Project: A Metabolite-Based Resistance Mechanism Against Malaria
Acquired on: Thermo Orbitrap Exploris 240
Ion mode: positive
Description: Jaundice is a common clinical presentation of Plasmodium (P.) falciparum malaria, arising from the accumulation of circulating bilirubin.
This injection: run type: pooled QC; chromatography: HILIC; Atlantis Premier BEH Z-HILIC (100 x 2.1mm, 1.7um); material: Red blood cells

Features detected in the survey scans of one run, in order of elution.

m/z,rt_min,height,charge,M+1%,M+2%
89.059,0.96,3.9e5,-,-,-
246.169,0.96,3.8e5,-,-,-
190.979,0.96,3.5e5,-,-,-
260.185,0.96,3.3e5,-,-,-
170.117,0.96,3.2e5,-,-,-
177.112,0.96,3.1e5,-,-,-
125.107,0.96,2.9e5,-,-,-
302.102,0.96,2.7e5,-,-,-
182.985,0.96,2.4e5,-,-,-
270.154,0.96,2.1e5,-,-,-
260.112,0.96,1.8e5,-,-,-
202.180,0.96,1.7e5,-,-,-
194.975,0.96,1.6e5,-,-,-
721.238,0.98,5.2e5,-,-,-
194.117,0.98,4.6e5,-,-,-
721.430,0.98,3.5e5,-,-,-
721.382,0.98,3.0e5,-,-,-
185.983,0.98,2.8e5,-,-,-
721.191,0.98,2.6e5,-,-,-
181.988,0.98,2.5e5,-,-,-
799.473,0.98,2.4e5,-,-,-
298.096,0.98,2.3e5,-,-,-
184.144,0.98,2.1e5,-,-,-
799.264,0.98,2.1e5,-,-,-
167.012,0.98,1.4e5,-,-,-
794.444,0.98,1.3e5,3,96,-
844.606,0.98,1.2e5,-,-,-
140.995,0.98,1.2e5,-,-,-
184.073,0.98,9.5e4,-,-,-
757.401,0.99,5.1e5,-,-,-
797.422,0.99,4.9e5,-,-,-
890.529,0.99,4.9e5,-,-,-
757.100,0.99,4.8e5,-,-,-
841.055,0.99,4.5e5,2,155,-
757.451,0.99,4.4e5,-,-,-
841.667,0.99,4.2e5,-,-,-
890.999,0.99,3.7e5,-,-,-
890.469,0.99,3.5e5,-,-,-
840.999,0.99,2.9e5,-,-,-
757.501,0.99,2.8e5,-,-,-
799.157,0.99,2.7e5,-,-,-
797.475,0.99,2.5e5,-,-,-
891.118,0.99,2.1e5,-,-,-
844.327,0.99,1.5e5,-,-,-
256.156,0.99,1.5e5,-,-,-
225.126,0.99,1.5e5,-,-,-
759.400,0.99,1.3e5,-,-,-
794.843,0.99,9.3e4,-,-,-
613.158,0.99,8.8e4,-,-,-
130.086,0.99,8.0e4,-,-,-
156.113,0.99,7.1e4,-,-,-
891.058,1.01,4.2e5,-,-,-
118.086,1.01,2.7e5,-,-,-
189.052,1.01,2.6e5,-,-,-
261.111,1.01,2.0e5,-,-,-
97.076,1.01,2.0e5,-,-,-
757.601,1.01,1.9e5,-,-,-
796.157,1.01,1.8e5,-,-,-
799.209,1.01,1.8e5,-,-,-
800.048,1.01,1.4e5,-,-,-
74.060,1.01,1.2e5,-,-,-
277.085,1.01,1.1e5,-,-,-
799.105,1.01,1.0e5,-,-,-
86.096,1.01,9.2e4,-,-,-
173.078,1.03,6.2e5,-,-,-
168.123,1.03,3.1e5,-,-,-
844.440,1.03,1.6e5,-,-,-
90.091,1.03,1.2e5,-,-,-
243.182,1.03,6.8e4,-,-,-
201.138,1.04,4.6e5,1,11,-
284.187,1.06,4.0e5,1,11,-
283.191,1.06,1.0e5,-,-,-
183.084,1.06,1.0e5,-,-,-
460.268,1.06,8.8e4,1,24,-
328.213,1.06,7.3e4,-,-,-
388.316,1.06,6.9e4,-,-,-
75.100,1.07,2.3e5,-,-,-
150.055,1.09,6.3e5,-,-,-
196.154,1.09,3.1e5,-,-,-
168.123,1.09,2.9e5,1,7,-
74.095,1.12,1.4e5,-,-,-
123.055,1.18,5.7e5,-,-,-
113.107,1.18,2.6e5,-,-,-
175.086,1.18,2.0e5,-,-,-
80.049,1.18,1.4e5,-,-,-
139.123,1.20,1.7e5,-,-,-
88.075,1.21,3.2e5,1,6,-
97.039,1.21,3.1e5,-,-,-
75.100,1.21,2.1e5,-,-,-
240.161,1.23,1.9e5,-,-,-
115.123,1.23,1.5e5,-,-,-
88.075,1.26,3.2e5,-,-,-
375.321,1.26,2.3e5,1,25,-
60.044,1.27,3.6e5,-,-,-
123.055,1.29,6.1e5,-,-,-
364.342,1.29,1.1e5,-,-,-
88.075,1.30,2.9e5,-,-,-
310.222,1.32,9.6e4,-,-,-
228.268,1.32,9.5e4,-,-,-
343.331,1.32,7.6e4,-,-,-
